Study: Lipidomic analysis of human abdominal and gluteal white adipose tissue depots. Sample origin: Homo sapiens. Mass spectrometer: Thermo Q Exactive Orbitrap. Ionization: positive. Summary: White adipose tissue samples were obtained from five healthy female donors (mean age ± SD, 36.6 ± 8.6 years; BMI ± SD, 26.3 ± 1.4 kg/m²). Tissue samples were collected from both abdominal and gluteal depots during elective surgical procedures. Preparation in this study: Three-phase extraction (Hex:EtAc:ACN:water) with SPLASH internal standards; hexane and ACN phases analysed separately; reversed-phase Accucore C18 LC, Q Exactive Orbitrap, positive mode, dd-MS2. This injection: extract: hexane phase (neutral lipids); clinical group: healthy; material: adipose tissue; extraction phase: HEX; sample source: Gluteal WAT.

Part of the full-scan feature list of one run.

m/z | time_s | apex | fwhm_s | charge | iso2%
748.6104 | 2002 | 3.3e4 | 35 | - | -
604.5386 | 2002 | 3.0e4 | 24 | - | -
463.8902 | 2002 | 2.7e4 | 16 | - | -
515.4149 | 2002 | 2.7e4 | 22 | - | -
300.0246 | 2005 | 6.7e4 | 57 | - | -
403.8326 | 2005 | 5.7e4 | 70 | - | -
326.9857 | 2005 | 5.6e4 | 76 | - | -
376.8717 | 2005 | 4.3e4 | 54 | - | -
316.2123 | 2005 | 3.5e4 | 44 | - | -
340.2843 | 2005 | 2.7e4 | 49 | - | -
367.9643 | 2008 | 6.2e4 | 89 | - | -
456.9439 | 2008 | 4.9e4 | 49 | - | -
743.8677 | 2008 | 4.3e4 | 33 | - | -
518.4070 | 2008 | 4.1e4 | 38 | - | -
338.9243 | 2008 | 3.1e4 | 16 | - | -
266.9278 | 2008 | 3.1e4 | 36 | - | -
329.2327 | 2008 | 3.0e4 | 16 | - | -
616.7668 | 2008 | 3.0e4 | 35 | - | -
437.9131 | 2008 | 2.8e4 | 19 | - | -
370.9153 | 2011 | 4.4e4 | 97 | - | -
486.8080 | 2011 | 4.2e4 | 62 | - | -
637.4045 | 2011 | 4.1e4 | 44 | - | -
652.5814 | 2011 | 3.6e4 | 49 | - | -
527.8344 | 2011 | 3.5e4 | 43 | - | -
637.9056 | 2013 | 5.4e4 | 49 | - | -
459.8473 | 2013 | 4.5e4 | 43 | - | -
347.8991 | 2013 | 4.2e4 | 59 | - | -
696.4393 | 2013 | 3.0e4 | 24 | - | -
292.9861 | 2016 | 3.7e4 | 65 | - | -
684.7532 | 2016 | 3.5e4 | 40 | - | -
496.8235 | 2016 | 3.2e4 | 67 | - | -
272.1862 | 2016 | 3.0e4 | 43 | - | -
325.9173 | 2019 | 3.2e4 | 38 | - | -
818.5763 | 2019 | 3.1e4 | 24 | - | -
445.9604 | 2021 | 4.0e4 | 86 | - | -
608.5541 | 2021 | 3.5e4 | 11 | - | -
615.5576 | 2027 | 5.7e4 | 60 | - | -
274.9754 | 2027 | 5.6e4 | 100 | - | -
700.0424 | 2027 | 3.6e4 | 16 | - | -
462.3308 | 2027 | 2.9e4 | 21 | - | -
552.3943 | 2029 | 2.9e4 | 48 | - | -
542.8230 | 2032 | 4.4e4 | 56 | - | -
519.9043 | 2032 | 3.3e4 | 35 | - | -
288.2902 | 2032 | 2.4e4 | 21 | - | -
423.2756 | 2035 | 2.6e4 | 32 | - | -
614.4648 | 2037 | 3.7e4 | 48 | - | -
313.9613 | 2037 | 3.2e4 | 24 | - | -
593.3779 | 2040 | 4.2e4 | 54 | - | -
735.0626 | 2040 | 3.2e4 | 30 | - | -
413.2667 | 2040 | 3.1e4 | 29 | - | -
392.2887 | 2040 | 3.0e4 | 19 | - | -
490.3751 | 2043 | 4.3e4 | 81 | - | -
806.6874 | 2043 | 3.2e4 | 65 | - | -
482.7959 | 2043 | 3.1e4 | 30 | - | -
637.4043 | 2043 | 3.1e4 | 24 | - | -
414.8070 | 2043 | 2.7e4 | 27 | - | -
369.2641 | 2045 | 3.2e4 | 108 | - | -
303.9392 | 2045 | 2.9e4 | 43 | - | -
678.7970 | 2048 | 3.6e4 | 51 | - | -
671.5661 | 2048 | 3.5e4 | 67 | - | -
340.2938 | 2048 | 3.5e4 | 43 | - | -
337.2357 | 2048 | 3.4e4 | 51 | - | -
470.8222 | 2048 | 3.3e4 | 48 | - | -
717.6527 | 2048 | 3.1e4 | 13 | - | -
867.7836 | 2048 | 3.0e4 | 24 | - | -
458.3483 | 2048 | 2.6e4 | 21 | - | -
410.9509 | 2051 | 3.8e4 | 70 | - | -
433.8978 | 2051 | 3.6e4 | 62 | - | -
630.5654 | 2051 | 3.3e4 | 24 | - | -
314.2776 | 2051 | 3.1e4 | 43 | - | -
396.3676 | 2054 | 3.3e4 | 46 | - | -
542.4077 | 2054 | 3.2e4 | 22 | - | -
642.4954 | 2054 | 3.0e4 | 27 | - | -
484.3449 | 2056 | 3.4e4 | 27 | - | -
351.8961 | 2056 | 3.3e4 | 70 | - | -
835.7582 | 2056 | 3.0e4 | 22 | - | -
424.2034 | 2056 | 2.9e4 | 38 | - | -
293.1740 | 2056 | 2.8e4 | 30 | - | -
357.3006 | 2059 | 2.9e4 | 56 | - | -
253.1438 | 2061 | 3.2e4 | 16 | - | -
356.2893 | 2064 | 3.0e4 | 27 | - | -
748.6099 | 2067 | 3.8e4 | 40 | - | -
767.6235 | 2067 | 3.2e4 | 11 | - | -
280.1628 | 2067 | 2.7e4 | 40 | - | -
287.1487 | 2067 | 2.6e4 | 19 | - | -
414.8074 | 2072 | 3.3e4 | 16 | - | -
391.9195 | 2075 | 3.1e4 | 19 | - | -
345.2639 | 2080 | 3.2e4 | 73 | - | -
272.8766 | 2088 | 3.6e4 | 46 | - | -
